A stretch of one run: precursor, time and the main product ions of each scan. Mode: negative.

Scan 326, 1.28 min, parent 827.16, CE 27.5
(817.55 0.04),(809.17 0.36),(808.56 0.06),(766.90 0.22),(749.03 1.00),(709.97 0.02),(707.31 0.11),(665.15 0.95),(664.51 0.06),(654.79 0.02),(648.39 0.02),(647.15 0.08),(605.08 0.16),(586.95 0.31),(545.22 0.25),(502.93 0.67),(485.17 0.42),(442.84 0.10),(439.23 0.02),(412.48 0.03),(384.22 0.02),(383.09 0.25),(340.99 0.14),(323.36 0.02)

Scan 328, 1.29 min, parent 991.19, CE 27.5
(972.24 0.03),(929.92 0.17),(912.03 0.42),(911.28 0.07),(870.22 0.14),(829.22 0.04),(828.12 1.00),(827.27 0.44),(768.05 0.09),(767.10 0.05),(750.09 0.25),(749.16 0.11),(708.31 0.09),(707.24 0.03),(666.09 0.54),(665.25 0.39),(664.44 0.03),(606.02 0.16),(605.09 0.15),(486.22 0.51),(485.16 0.51),(384.27 0.03),(383.15 0.06)

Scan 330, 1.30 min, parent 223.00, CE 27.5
(206.06 1.00),(205.00 0.30)

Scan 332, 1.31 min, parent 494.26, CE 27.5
(484.90 0.18),(477.14 0.05),(476.15 0.10),(464.19 0.76),(455.90 0.04),(455.09 1.00),(450.16 0.19),(434.16 0.37),(424.15 0.07),(413.67 0.09),(412.93 0.07),(389.30 0.04),(383.05 0.07),(380.02 0.02),(372.08 0.04),(341.30 0.13),(339.96 0.03),(323.08 0.05),(305.94 0.04),(290.98 0.10),(276.90 0.11),(264.01 0.18),(256.97 0.09),(223.07 0.04),(221.28 0.08),(187.78 0.03),(161.03 0.65),(143.03 0.11)

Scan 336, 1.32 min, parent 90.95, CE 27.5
(90.89 1.00),(88.98 0.05),(70.85 0.11),(58.89 0.08)

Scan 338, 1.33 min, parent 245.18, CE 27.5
(228.25 0.12),(227.54 0.05),(226.08 0.03),(204.16 0.10),(203.10 1.00),(201.15 0.05),(185.12 0.16),(184.24 0.03),(159.20 0.03),(110.10 0.03),(109.14 0.03)

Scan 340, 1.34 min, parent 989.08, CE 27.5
(971.15 0.04),(929.14 0.08),(911.09 0.28),(869.23 0.06),(827.05 0.81),(767.13 0.09),(749.21 0.21),(748.60 0.05),(707.19 0.09),(665.04 1.00),(647.03 0.05),(604.97 0.25),(587.15 0.02),(574.75 0.04),(545.22 0.13),(502.96 0.21),(485.11 0.15),(442.77 0.03),(383.24 0.03),(340.99 0.03)

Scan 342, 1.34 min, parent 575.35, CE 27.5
(565.94 0.04),(565.03 0.42),(557.61 0.07),(556.21 0.05),(551.08 0.19),(545.51 0.13),(544.90 0.62),(536.90 0.30),(536.18 1.00),(531.23 0.15),(530.51 0.17),(518.03 0.06),(515.29 0.62),(494.19 0.20),(486.50 0.16),(470.05 0.17),(445.47 0.04),(429.69 0.02),(411.37 0.02),(376.03 0.08),(335.73 0.06),(335.04 0.09),(277.23 0.05),(185.07 0.10)

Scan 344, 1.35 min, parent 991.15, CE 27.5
(972.21 0.18),(971.07 0.04),(930.18 0.09),(913.09 0.06),(912.18 0.43),(911.27 0.19),(870.30 0.07),(829.12 0.10),(828.09 1.00),(827.06 0.38),(768.09 0.11),(767.16 0.07),(750.12 0.30),(749.05 0.17),(708.27 0.10),(707.40 0.09),(667.07 0.08),(666.00 0.88),(665.00 0.72),(647.01 0.05),(606.02 0.21),(604.96 0.19),(575.94 0.09),(574.87 0.06),(546.36 0.13),(545.21 0.12),(503.96 0.11),(502.87 0.21)

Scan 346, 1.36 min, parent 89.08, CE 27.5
(88.90 1.00),(71.07 0.01)

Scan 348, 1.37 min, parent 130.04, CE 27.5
(129.97 1.00)

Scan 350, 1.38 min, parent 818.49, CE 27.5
(799.42 0.03),(788.14 0.51),(779.29 0.78),(758.30 0.75),(737.84 0.09),(737.15 1.00),(707.25 0.19),(698.15 0.14),(677.17 0.34),(656.04 0.18),(647.44 0.02),(626.21 0.02),(617.14 0.04),(537.02 0.02),(485.12 0.05)

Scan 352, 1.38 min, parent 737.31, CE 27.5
(707.13 0.69),(698.92 0.04),(698.13 0.81),(677.38 0.60),(665.22 0.02),(656.87 0.07),(656.03 1.00),(626.10 0.17),(617.05 0.18),(596.31 0.16),(575.20 0.12),(485.30 0.06)

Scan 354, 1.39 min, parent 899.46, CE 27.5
(869.20 0.37),(860.24 1.00),(839.92 0.04),(839.28 0.51),(827.14 0.04),(819.83 0.03),(818.76 0.13),(818.11 0.75),(788.08 0.11),(779.90 0.03),(779.15 0.20),(758.24 0.19),(737.92 0.04),(737.23 0.36),(707.14 0.05),(698.28 0.11),(647.05 0.08)

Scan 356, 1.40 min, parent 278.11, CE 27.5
(259.88 0.12),(230.17 0.43),(217.97 0.12),(200.08 0.03),(187.98 1.00),(161.04 0.09),(158.10 0.05),(115.99 0.12),(101.04 0.06)

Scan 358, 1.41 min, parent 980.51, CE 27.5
(962.77 0.03),(953.21 0.03),(950.28 0.22),(941.40 1.00),(929.01 0.04),(920.54 0.58),(903.11 0.02),(899.89 0.25),(899.17 0.79),(890.65 0.02),(869.37 0.41),(860.85 0.10),(860.22 0.19),(840.01 0.07),(839.36 0.29),(827.05 0.03),(818.83 0.21),(818.11 0.43),(809.35 0.04),(788.16 0.07),(779.47 0.21),(758.59 0.03),(728.25 0.06),(707.34 0.03),(665.15 0.06),(647.80 0.04),(647.02 0.05),(485.15 0.09)

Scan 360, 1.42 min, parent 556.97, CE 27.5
(278.05 1.00),(230.14 0.06),(188.00 0.13)

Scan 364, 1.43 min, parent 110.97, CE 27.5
(111.05 1.00)

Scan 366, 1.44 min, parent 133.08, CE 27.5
(133.12 1.00)

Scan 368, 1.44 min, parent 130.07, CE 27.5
(130.15 1.00)

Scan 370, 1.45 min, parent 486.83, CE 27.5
(243.04 1.00),(200.00 0.04)

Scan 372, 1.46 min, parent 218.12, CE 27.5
(146.08 0.07),(87.96 1.00)

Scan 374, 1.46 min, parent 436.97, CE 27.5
(217.97 1.00)

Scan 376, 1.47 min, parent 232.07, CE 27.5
(153.09 0.07),(151.99 1.00),(151.12 0.05),(80.99 0.04),(79.98 0.03)

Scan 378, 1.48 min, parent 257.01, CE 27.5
(125.00 1.00)

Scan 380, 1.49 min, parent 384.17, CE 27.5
(283.02 0.04),(253.97 0.08),(249.09 0.05),(248.04 0.66),(187.97 0.29),(175.99 0.19),(136.06 0.03),(134.94 1.00),(134.01 0.04),(128.96 0.08)

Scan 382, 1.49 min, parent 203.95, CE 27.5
(161.02 0.04),(159.95 1.00)

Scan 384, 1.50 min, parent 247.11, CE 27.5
(127.96 0.51),(117.94 1.00)

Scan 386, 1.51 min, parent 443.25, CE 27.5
(426.17 0.06),(425.09 0.23),(402.10 0.24),(401.16 1.00),(400.22 0.16),(399.15 0.63),(384.19 0.02),(383.17 0.07),(382.15 0.10),(381.17 0.46),(358.26 0.06),(357.19 0.21),(356.40 0.05),(355.25 0.11),(340.25 0.08),(339.10 0.07),(327.10 0.15),(326.12 0.81),(314.14 0.05),(283.90 0.04),(282.22 0.05)

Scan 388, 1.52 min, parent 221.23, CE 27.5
(201.10 0.03),(200.15 1.00),(177.06 0.02),(176.13 0.02)

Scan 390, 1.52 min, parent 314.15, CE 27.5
(152.03 1.00)

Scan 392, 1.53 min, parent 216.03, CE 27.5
(216.01 0.12),(137.05 0.08),(135.91 1.00),(80.91 0.13),(79.84 0.15)

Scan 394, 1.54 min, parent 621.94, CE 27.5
(215.99 1.00)

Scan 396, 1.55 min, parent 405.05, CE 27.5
(395.63 0.05),(387.02 0.04),(386.08 0.04),(362.12 1.00),(361.43 0.09),(360.23 0.03),(358.35 0.02),(344.10 0.05),(314.19 0.03),(293.16 0.05),(290.03 0.45),(275.27 0.03),(271.99 0.44),(242.97 0.06),(225.24 0.02),(224.23 0.03),(221.06 0.11),(212.12 0.09),(211.32 0.04),(183.01 0.06),(181.96 0.13),(178.91 0.11),(170.17 0.03),(152.04 0.24),(140.07 0.03),(122.04 0.03)

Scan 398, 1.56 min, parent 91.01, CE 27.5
(91.05 1.00),(88.96 0.04),(70.95 0.10),(58.96 0.06)

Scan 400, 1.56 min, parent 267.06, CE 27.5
(135.01 1.00)

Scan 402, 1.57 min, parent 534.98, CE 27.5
(267.17 1.00)

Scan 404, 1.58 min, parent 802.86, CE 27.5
(535.03 1.00),(534.43 0.18),(267.02 0.70)

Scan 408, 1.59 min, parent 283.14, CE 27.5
(151.93 0.03),(150.92 1.00)

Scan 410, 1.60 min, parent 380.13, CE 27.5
(363.30 0.02),(362.16 0.21),(309.14 0.11),(308.12 1.00),(290.07 0.03),(263.10 0.05),(200.12 0.03),(146.08 0.03)

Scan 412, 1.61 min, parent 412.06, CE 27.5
(282.97 1.00),(135.08 0.30),(128.04 0.09)

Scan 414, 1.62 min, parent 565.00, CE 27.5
(282.10 1.00)

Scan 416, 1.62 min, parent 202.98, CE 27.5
(202.98 0.09),(173.89 0.06),(172.88 1.00),(124.05 0.02),(122.97 0.48),(120.87 0.05),(96.97 0.04)

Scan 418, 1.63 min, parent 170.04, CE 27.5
(170.09 0.02),(142.07 0.16),(128.00 1.00),(125.99 0.59),(125.30 0.12),(67.01 0.13),(57.96 0.03)

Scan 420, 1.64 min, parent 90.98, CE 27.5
(90.96 1.00),(88.89 0.04),(70.90 0.09),(58.93 0.06)

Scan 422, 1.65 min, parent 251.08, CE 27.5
(233.01 0.04),(206.00 0.03),(160.92 0.05),(135.95 0.06),(134.92 1.00),(121.05 0.10)

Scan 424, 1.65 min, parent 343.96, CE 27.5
(326.05 0.08),(324.99 0.03),(303.16 0.04),(302.14 0.16),(300.00 1.00),(285.16 0.08),(282.01 0.19),(258.06 0.04),(233.98 0.07),(189.99 0.33),(151.06 0.03)

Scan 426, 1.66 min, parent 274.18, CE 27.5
(230.09 1.00),(173.04 0.12)

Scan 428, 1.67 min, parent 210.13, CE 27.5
(191.97 1.00)

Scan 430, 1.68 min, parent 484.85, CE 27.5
(467.22 0.05),(466.31 0.05),(441.19 0.02),(274.07 1.00),(230.22 0.07)

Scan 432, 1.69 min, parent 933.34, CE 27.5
(916.39 0.40),(915.32 1.00),(898.41 0.03),(897.32 0.05),(761.38 0.03),(744.34 0.03),(743.31 0.06)

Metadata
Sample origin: Rattus norvegicus
Instrument: Thermo Q Exactive Orbitrap
Preparation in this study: Brain hemisphere flash frozen in liquid nitrogen; reversed phase ACE Excel 2 C18-PFP column (100 x 2.1 mm, 2 um); Thermo Q Exactive Orbitrap, positive and negative modes.
Sample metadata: method: negative mode, reversed phase C18-PFP; material: brain tissue; chromatography: Reversed phase; ACE Excel 2 C18-PFP (100 x 2.1mm, 2um)
Title: Cocaine administration and withdrawal
Accession: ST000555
